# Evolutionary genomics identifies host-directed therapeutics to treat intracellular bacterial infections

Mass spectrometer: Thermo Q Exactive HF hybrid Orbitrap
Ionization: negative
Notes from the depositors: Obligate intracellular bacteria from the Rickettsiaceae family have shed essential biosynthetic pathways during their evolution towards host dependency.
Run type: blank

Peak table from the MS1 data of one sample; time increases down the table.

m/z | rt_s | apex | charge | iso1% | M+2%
115.917 | 421 | 8.7e4 | - | - | -
207.837 | 421 | 7.7e4 | - | - | -
137.898 | 421 | 7.4e4 | - | - | -
182.871 | 421 | 7.4e4 | - | - | -
218.853 | 421 | 6.6e4 | - | - | -
156.866 | 421 | 6.3e4 | - | - | -
108.902 | 421 | 6.1e4 | - | - | -
295.831 | 421 | 6.1e4 | - | - | -
100.930 | 421 | 6.0e4 | - | - | -
144.917 | 421 | 6.0e4 | - | - | -
100.939 | 421 | 6.0e4 | - | - | -
172.842 | 421 | 5.4e4 | - | - | -
239.852 | 421 | 5.2e4 | - | - | -
174.839 | 421 | 5.0e4 | - | - | -
192.929 | 421 | 3.2e5 | - | - | -
319.827 | 421 | 1.5e5 | - | - | -
244.849 | 421 | 1.1e5 | - | - | -
192.900 | 421 | 9.1e4 | - | - | -
234.851 | 421 | 8.2e4 | - | - | -
201.802 | 421 | 7.9e4 | - | - | -
236.817 | 421 | 6.4e4 | - | - | -
135.902 | 421 | 6.2e4 | - | - | -
201.859 | 421 | 6.2e4 | - | - | -
214.859 | 421 | 6.0e4 | - | - | -
193.815 | 421 | 5.4e4 | - | - | -
171.831 | 422 | 7.2e5 | - | - | -
118.924 | 422 | 5.8e5 | - | - | -
265.851 | 422 | 4.1e5 | - | - | -
235.926 | 422 | 2.9e5 | - | - | -
115.897 | 422 | 1.8e5 | - | - | -
173.829 | 422 | 1.8e5 | - | - | -
258.819 | 422 | 1.7e5 | - | - | -
253.827 | 422 | 1.6e5 | - | - | -
100.914 | 422 | 1.6e5 | - | - | -
132.900 | 422 | 1.3e5 | - | - | -
232.854 | 422 | 1.1e5 | - | - | -
145.927 | 422 | 1.1e5 | - | - | -
154.869 | 422 | 9.1e4 | - | - | -
134.922 | 422 | 6.7e4 | - | - | -
260.816 | 422 | 6.6e4 | - | - | -
